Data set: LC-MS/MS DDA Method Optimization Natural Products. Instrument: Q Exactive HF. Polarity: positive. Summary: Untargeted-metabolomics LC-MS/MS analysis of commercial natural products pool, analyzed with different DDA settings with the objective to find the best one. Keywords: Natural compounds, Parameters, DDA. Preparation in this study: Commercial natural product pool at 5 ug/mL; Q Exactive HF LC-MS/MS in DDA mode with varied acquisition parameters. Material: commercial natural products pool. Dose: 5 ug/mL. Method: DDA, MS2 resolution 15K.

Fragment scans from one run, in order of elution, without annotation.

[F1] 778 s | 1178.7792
90.977 / 0.24; 158.964 / 0.33; 226.951 / 1.00; 294.938 / 0.05; 362.926 / 0.27;
430.913 / 0.32; 498.901 / 0.06

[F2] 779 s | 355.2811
82.946 / 0.08; 87.075 / 0.04; 90.977 / 0.11; 142.925 / 0.05; 142.938 / 0.11;
269.176 / 0.04; 303.323 / 0.11; 355.282 / 1.00

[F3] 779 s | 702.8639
90.977 / 0.62; 158.964 / 0.54; 226.951 / 1.00; 362.925 / 0.05

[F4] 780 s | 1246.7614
90.977 / 0.20; 158.964 / 0.36; 226.952 / 1.00; 294.939 / 0.06; 362.926 / 0.30;
430.914 / 0.32; 498.902 / 0.10; 566.886 / 0.06

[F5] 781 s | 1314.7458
90.977 / 0.19; 158.964 / 0.30; 226.952 / 1.00; 294.939 / 0.04; 362.926 / 0.28;
430.914 / 0.33; 498.902 / 0.11; 566.889 / 0.09

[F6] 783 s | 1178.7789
90.977 / 0.27; 158.964 / 0.39; 217.764 / 0.06; 226.951 / 1.00; 294.938 / 0.05;
362.926 / 0.30; 430.914 / 0.27; 498.902 / 0.07

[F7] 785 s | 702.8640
90.977 / 0.65; 158.964 / 0.55; 226.951 / 1.00; 362.926 / 0.05

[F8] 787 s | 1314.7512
90.977 / 0.17; 158.964 / 0.29; 226.952 / 1.00; 362.926 / 0.26; 430.914 / 0.33;
498.903 / 0.10; 566.888 / 0.08

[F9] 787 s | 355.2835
82.945 / 0.05; 142.939 / 0.12; 208.141 / 0.04; 215.988 / 0.05; 311.722 / 0.05;
355.282 / 1.00

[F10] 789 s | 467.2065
51.910 / 0.04; 62.982 / 0.30; 198.965 / 0.86; 217.005 / 0.04; 242.955 / 0.38;
311.090 / 0.46; 355.080 / 0.70; 399.177 / 0.12; 467.205 / 1.00

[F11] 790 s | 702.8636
90.977 / 0.67; 158.964 / 0.59; 226.952 / 1.00; 362.926 / 0.05

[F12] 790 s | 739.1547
51.911 / 0.04; 62.982 / 0.04; 198.965 / 0.24; 217.189 / 0.08; 242.955 / 0.11;
311.090 / 0.14; 355.079 / 0.25; 399.181 / 0.05; 467.205 / 1.00
